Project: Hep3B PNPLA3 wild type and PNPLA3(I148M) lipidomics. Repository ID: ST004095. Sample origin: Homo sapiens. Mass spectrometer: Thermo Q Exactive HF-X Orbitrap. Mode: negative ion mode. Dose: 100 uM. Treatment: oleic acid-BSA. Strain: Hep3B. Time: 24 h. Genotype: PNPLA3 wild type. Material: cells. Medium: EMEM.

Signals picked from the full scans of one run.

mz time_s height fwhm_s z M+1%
1039.7951 1109 2.6e5 7 1 66
1383.9325 1109 8.4e4 11 1 101
842.6660 1109 7.1e4 7 1 53
710.9729 1109 5.3e4 10 2 89
887.7225 1110 1.1e5 19 1 73
723.9812 1110 4.5e4 8 - -
820.7404 1111 7.1e4 5 1 73
748.6175 1111 4.5e4 37 - -
248.8867 1112 5.6e4 23 - -
1469.9453 1113 8.5e4 10 1 106
741.5691 1114 4.4e4 18 - -
1409.9493 1115 1.3e5 10 1 99
848.6750 1115 7.3e4 22 1 60
1345.9155 1115 1.2e5 10 1 78
846.7557 1115 4.9e4 10 1 62
670.6276 1116 7.0e4 4 1 68
874.6917 1116 4.6e4 28 - -
697.6474 1116 3.7e4 4 - -
1393.9139 1118 1.0e5 12 1 70
1461.9013 1118 3.5e4 15 - -
1497.9752 1120 9.1e4 12 1 80
890.6860 1120 5.0e4 23 - -
1435.9672 1121 8.9e4 7 1 93
917.7053 1121 5.6e4 22 - -
685.4641 1122 3.7e4 8 - -
985.7953 1122 3.6e4 19 - -
537.5251 1122 2.4e5 122 - -
698.4711 1122 8.3e4 9 2 89
716.6161 1122 5.0e4 27 - -
1555.9049 1122 4.9e4 11 1 80
1419.9303 1123 2.3e5 11 1 87
722.6671 1124 2.1e5 8 1 47
916.7019 1124 1.2e5 26 - -
790.6552 1124 9.0e4 9 1 49
1487.9179 1124 7.4e4 12 1 85
1011.8112 1124 5.3e4 21 - -
595.5674 1124 4.9e4 52 - -
699.4742 1124 3.8e4 7 - -
538.5286 1125 9.9e4 88 - -
861.5928 1125 5.5e4 90 - -
